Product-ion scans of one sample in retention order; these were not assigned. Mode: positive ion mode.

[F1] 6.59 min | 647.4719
87.0490 -- 7
89.0648 -- 48
119.0558 -- 3
121.0715 -- 34
122.0748 -- 3
131.0774 -- 6
133.0933 -- 76
134.0967 -- 5
135.0884 -- 5
147.0887 -- 27
148.0918 -- 3
149.1043 -- 12
163.1206 -- 6
165.1002 -- 32
166.1036 -- 4
167.1157 -- 4
175.1070 -- 5
177.1226 -- 28
178.1261 -- 3
191.1173 -- 6
193.1329 -- 4
209.1288 -- 10
211.1445 -- 3
221.1506 -- 5
231.1876 -- 2
233.2032 -- 100
234.2066 -- 19
247.2196 -- 3
259.2203 -- 9
275.2521 -- 4
277.2318 -- 99
278.2354 -- 20
303.2488 -- 3
321.2600 -- 8
535.3406 -- 3
647.4713 -- 3

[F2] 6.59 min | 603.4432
87.0491 -- 6
89.0648 -- 43
90.0681 -- 2
119.0561 -- 3
119.0919 -- 2
121.0715 -- 38
122.0749 -- 4
131.0776 -- 3
133.0933 -- 69
134.0968 -- 5
135.0885 -- 5
147.0887 -- 28
148.0922 -- 3
149.1044 -- 11
159.1257 -- 3
163.1208 -- 6
165.1003 -- 36
166.1038 -- 4
167.1156 -- 3
175.1071 -- 3
177.1225 -- 23
178.1266 -- 2
191.1173 -- 5
193.1329 -- 3
209.1290 -- 11
211.1440 -- 2
221.1505 -- 4
233.2032 -- 100
234.2067 -- 20
259.2202 -- 7
275.2520 -- 4
277.2318 -- 91
278.2355 -- 19
321.2601 -- 7
491.3121 -- 4
603.4430 -- 3

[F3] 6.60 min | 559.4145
87.0491 -- 4
89.0649 -- 40
90.0681 -- 2
93.0750 -- 3
119.0559 -- 3
119.0922 -- 3
121.0715 -- 47
122.0750 -- 4
131.0775 -- 2
133.0934 -- 56
134.0968 -- 4
135.0882 -- 5
135.1242 -- 2
147.0886 -- 29
148.0921 -- 4
149.1043 -- 11
159.1255 -- 3
163.1210 -- 6
165.1003 -- 38
166.1038 -- 5
167.1155 -- 3
177.1228 -- 18
191.1172 -- 4
193.1333 -- 2
209.1289 -- 11
221.1505 -- 3
233.2033 -- 100
234.2065 -- 18
259.2202 -- 5
275.2527 -- 2
277.2318 -- 80
278.2356 -- 17
321.2596 -- 4
447.2838 -- 5

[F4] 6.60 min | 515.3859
87.0489 -- 3
89.0648 -- 39
91.0596 -- 2
93.0751 -- 4
119.0558 -- 4
119.0921 -- 4
121.0714 -- 66
122.0748 -- 6
133.0932 -- 46
134.0964 -- 4
135.0883 -- 6
135.1244 -- 3
147.0885 -- 30
148.0920 -- 4
149.1041 -- 10
149.1406 -- 2
150.0758 -- 3
159.1256 -- 4
163.1207 -- 6
165.1001 -- 44
166.1035 -- 6
177.1235 -- 13
191.1176 -- 3
209.1287 -- 12
217.1822 -- 2
233.2030 -- 100
234.2065 -- 19
259.2201 -- 3
277.2316 -- 64
278.2351 -- 14
315.1974 -- 2
321.2606 -- 3
403.2548 -- 6

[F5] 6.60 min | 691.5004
87.0490 -- 8
89.0648 -- 44
121.0715 -- 26
131.0774 -- 7
133.0932 -- 82
134.0967 -- 6
135.0889 -- 3
147.0887 -- 23
148.0919 -- 3
149.1043 -- 11
163.1209 -- 6
165.1002 -- 28
166.1038 -- 3
167.1155 -- 4
175.1064 -- 7
177.1223 -- 32
178.1261 -- 3
191.1175 -- 7
193.1330 -- 5
209.1290 -- 9
211.1438 -- 4
221.1505 -- 6
233.2032 -- 89
234.2066 -- 17
235.1455 -- 3
247.2196 -- 3
255.1734 -- 3
259.2201 -- 11
265.1784 -- 3
275.2520 -- 5
277.2317 -- 100
278.2355 -- 21
303.2488 -- 4
321.2604 -- 10
579.3685 -- 3
691.5001 -- 4

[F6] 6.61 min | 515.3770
87.0475 -- 3
89.0632 -- 41
90.0666 -- 2
91.0576 -- 3
93.0734 -- 5
118.0820 -- 2
119.0535 -- 4
119.0898 -- 4
121.0693 -- 67
122.0727 -- 7
133.0910 -- 46
134.0946 -- 4
135.0856 -- 6
135.1217 -- 3
147.0860 -- 31
148.0896 -- 4
149.1015 -- 11
149.1375 -- 2
150.0732 -- 3
159.1227 -- 4
163.1180 -- 6
165.0972 -- 42
166.1008 -- 5
177.1205 -- 13
191.1136 -- 3
209.1251 -- 12
217.1782 -- 2
233.1989 -- 100
234.2022 -- 19
259.2153 -- 3
277.2266 -- 63
278.2299 -- 13
321.2546 -- 3
403.2473 -- 6

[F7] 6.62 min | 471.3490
89.0632 -- 38
91.0575 -- 4
93.0735 -- 7
103.0580 -- 3
118.0823 -- 3
119.0537 -- 5
119.0898 -- 5
121.0693 -- 95
122.0728 -- 9
133.0909 -- 41
134.0943 -- 3
135.0856 -- 7
135.1214 -- 3
147.0859 -- 33
148.0889 -- 4
149.1019 -- 11
149.1389 -- 3
150.0739 -- 5
159.1230 -- 4
163.1180 -- 7
165.0971 -- 54
166.1007 -- 7
177.1213 -- 11
209.1254 -- 13
217.1785 -- 3
233.1988 -- 100
234.2023 -- 19
271.1656 -- 3
277.2267 -- 56
278.2295 -- 12
315.1928 -- 2
359.2194 -- 12
360.2235 -- 2

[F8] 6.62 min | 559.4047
87.0475 -- 4
89.0632 -- 43
90.0667 -- 2
93.0734 -- 3
119.0537 -- 3
119.0897 -- 4
121.0693 -- 51
122.0728 -- 5
131.0748 -- 2
133.0909 -- 58
134.0943 -- 4
135.0857 -- 5
135.1216 -- 2
147.0860 -- 30
148.0891 -- 3
149.1015 -- 11
150.0732 -- 2
159.1227 -- 3
163.1179 -- 6
165.0972 -- 39
166.1004 -- 4
167.1116 -- 2
177.1197 -- 17
191.1135 -- 4
193.1296 -- 2
209.1251 -- 11
221.1463 -- 3
233.1989 -- 100
234.2024 -- 19
259.2160 -- 5
275.2473 -- 2
277.2266 -- 79
278.2306 -- 16
299.1808 -- 2
321.2545 -- 4
447.2753 -- 5

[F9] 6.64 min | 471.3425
87.0463 -- 2
89.0618 -- 41
90.0659 -- 3
91.0569 -- 4
93.0722 -- 7
103.0561 -- 3
118.0806 -- 4
119.0522 -- 5
119.0886 -- 5
121.0676 -- 94
122.0712 -- 9
133.0892 -- 43
134.0919 -- 4
135.0843 -- 6
135.1204 -- 3
147.0837 -- 34
148.0871 -- 4
149.0992 -- 12
149.1358 -- 2
150.0704 -- 5
159.1204 -- 4
163.1156 -- 7
165.0950 -- 56
166.0978 -- 7
177.1187 -- 11
209.1218 -- 13
217.1760 -- 3
233.1955 -- 100
234.1985 -- 19
271.1610 -- 2
277.1628 -- 2
277.2227 -- 56
278.2271 -- 12
315.1869 -- 3
359.2149 -- 10
360.2195 -- 3

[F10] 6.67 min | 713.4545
713.4547 -- 100

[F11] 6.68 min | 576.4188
87.0457 -- 3
89.0610 -- 41
121.0667 -- 34
122.0698 -- 3
131.0724 -- 3
133.0878 -- 79
134.0913 -- 6
135.0831 -- 3
147.0824 -- 22
149.0982 -- 8
163.1143 -- 4
165.0933 -- 47
166.0970 -- 5
167.1090 -- 4
177.1148 -- 38
191.1094 -- 5
193.1250 -- 3
209.1200 -- 16
211.1362 -- 3
221.1413 -- 8
233.1935 -- 84
234.1966 -- 16
235.1365 -- 3
253.1463 -- 4
259.2093 -- 7
277.2202 -- 100
278.2238 -- 22
303.2361 -- 3
321.1872 -- 4
321.2469 -- 13
359.2107 -- 4
447.2648 -- 24
448.2680 -- 5
559.3912 -- 30
560.3949 -- 12
576.4178 -- 14

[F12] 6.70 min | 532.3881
87.0447 -- 4
89.0606 -- 42
121.0657 -- 56
122.0688 -- 5
133.0868 -- 80
134.0904 -- 5
135.0822 -- 6
147.0815 -- 26
148.0851 -- 4
149.0972 -- 11
163.1127 -- 5
165.0923 -- 61
166.0958 -- 7
167.1060 -- 3
177.1138 -- 31
191.1082 -- 6
199.0951 -- 4
209.1184 -- 22
210.1219 -- 4
221.1399 -- 5
233.1919 -- 93
234.1948 -- 19
253.1455 -- 4
259.2072 -- 5
271.1545 -- 3
277.2182 -- 100
278.2219 -- 20
315.1823 -- 6
321.2451 -- 11
359.2089 -- 5
403.2351 -- 38
404.2390 -- 11
425.2190 -- 3
515.3607 -- 27
516.3635 -- 9
532.3877 -- 5

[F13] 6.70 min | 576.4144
87.0453 -- 4
89.0605 -- 46
121.0657 -- 40
122.0691 -- 3
131.0706 -- 4
133.0869 -- 88
134.0902 -- 6
135.0816 -- 6
147.0816 -- 25
149.0972 -- 11
163.1129 -- 8
165.0924 -- 51
166.0960 -- 5
167.1070 -- 4
177.1137 -- 36
178.1173 -- 3
191.1080 -- 6
209.1187 -- 22
211.1341 -- 3
221.1396 -- 9
233.1920 -- 78
234.1956 -- 14
253.1456 -- 4
259.2077 -- 7
265.1654 -- 3
277.2186 -- 100
278.2219 -- 22
321.2442 -- 12
322.2484 -- 3
359.2084 -- 4
403.2361 -- 4
447.2621 -- 24
448.2657 -- 7
559.3871 -- 32
560.3912 -- 10
576.4146 -- 13

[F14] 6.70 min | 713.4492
713.4493 -- 100

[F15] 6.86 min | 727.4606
724.4232 -- 1
727.4600 -- 100

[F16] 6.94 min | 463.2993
89.0616 -- 1
121.0659 -- 1
142.0619 -- 1
156.0770 -- 2
186.0855 -- 1
337.1590 -- 1
352.1848 -- 1
415.2609 -- 1
419.2618 -- 1
460.2664 -- 1
463.3028 -- 100

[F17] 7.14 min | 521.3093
520.7749 -- 5
521.3085 -- 100

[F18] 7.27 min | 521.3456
184.0727 -- 5
519.3297 -- 24
519.8292 -- 10
521.3439 -- 100

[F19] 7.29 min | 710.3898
209.1157 -- 5
277.2150 -- 6
710.3911 -- 100

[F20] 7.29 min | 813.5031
813.4988 -- 100

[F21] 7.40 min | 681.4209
679.4067 -- 4
681.4196 -- 100

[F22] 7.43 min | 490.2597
128.9536 -- 6
147.0809 -- 6
431.2723 -- 9
487.3607 -- 9
488.3697 -- 6
490.2616 -- 100

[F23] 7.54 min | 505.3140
183.0614 -- 4
505.3149 -- 100

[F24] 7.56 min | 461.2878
165.0898 -- 2
207.0334 -- 3
223.0638 -- 2
225.0462 -- 8
267.0025 -- 2
281.0526 -- 10
299.0597 -- 4
349.1597 -- 3
461.2894 -- 100

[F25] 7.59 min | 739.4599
736.5000 -- 3
739.4592 -- 100

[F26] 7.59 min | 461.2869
112.0490 -- 17
142.0588 -- 21
155.0646 -- 14
207.0329 -- 18
223.0651 -- 13
225.0429 -- 17
281.0536 -- 33
282.0518 -- 16
299.0581 -- 24
376.2202 -- 15
405.2594 -- 29
461.2871 -- 100

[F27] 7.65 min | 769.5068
184.0683 -- 1
769.5079 -- 100

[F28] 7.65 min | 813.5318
255.1574 -- 1
810.5848 -- 1
811.5969 -- 1
813.5338 -- 100

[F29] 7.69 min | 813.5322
811.5828 -- 2
813.5331 -- 100

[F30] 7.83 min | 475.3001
251.0466 -- 76
252.0466 -- 8
253.0526 -- 4
307.1093 -- 62
308.1151 -- 5
363.1727 -- 48
364.1797 -- 13
365.1840 -- 5
419.2305 -- 3
475.3031 -- 100

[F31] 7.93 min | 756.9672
756.4643 -- 90
756.9678 -- 69
757.4660 -- 100

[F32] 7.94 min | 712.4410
128.9556 -- 3
133.0859 -- 7
712.4376 -- 100

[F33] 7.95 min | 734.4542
133.0890 -- 7
184.0730 -- 12
716.5679 -- 4
734.4506 -- 100

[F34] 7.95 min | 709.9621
89.0595 -- 37
177.0933 -- 100
325.2047 -- 35

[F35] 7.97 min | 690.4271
89.0595 -- 2
133.0867 -- 3
177.0882 -- 3
690.4241 -- 100

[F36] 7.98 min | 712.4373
89.0564 -- 8
133.0855 -- 8
668.9096 -- 6
712.4355 -- 100

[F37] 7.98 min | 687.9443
89.0613 -- 75
128.9552 -- 60
133.0862 -- 100
213.0924 -- 56

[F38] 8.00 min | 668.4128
89.0604 -- 3
668.4103 -- 100

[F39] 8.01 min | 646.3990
89.0604 -- 4
133.0889 -- 2
185.9911 -- 2
256.8210 -- 2
646.3973 -- 100

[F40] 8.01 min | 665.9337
664.4645 -- 94
665.4067 -- 100

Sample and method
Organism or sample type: Homo sapiens
Instrument: maXis
Preparation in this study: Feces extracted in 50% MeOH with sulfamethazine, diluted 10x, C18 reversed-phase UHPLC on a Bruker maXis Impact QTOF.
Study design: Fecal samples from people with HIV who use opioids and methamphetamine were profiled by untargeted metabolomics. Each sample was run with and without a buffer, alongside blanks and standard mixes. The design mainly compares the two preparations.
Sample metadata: treatment: with buffer; clinical group: HIV infection with opioid and methamphetamine addiction; extract: 50% methanol; method: C18 RP-UHPLC, Bruker maXis Impact; material: feces
Study: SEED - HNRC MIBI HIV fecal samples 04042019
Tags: CMI, SEED, HIV, fecal, Human
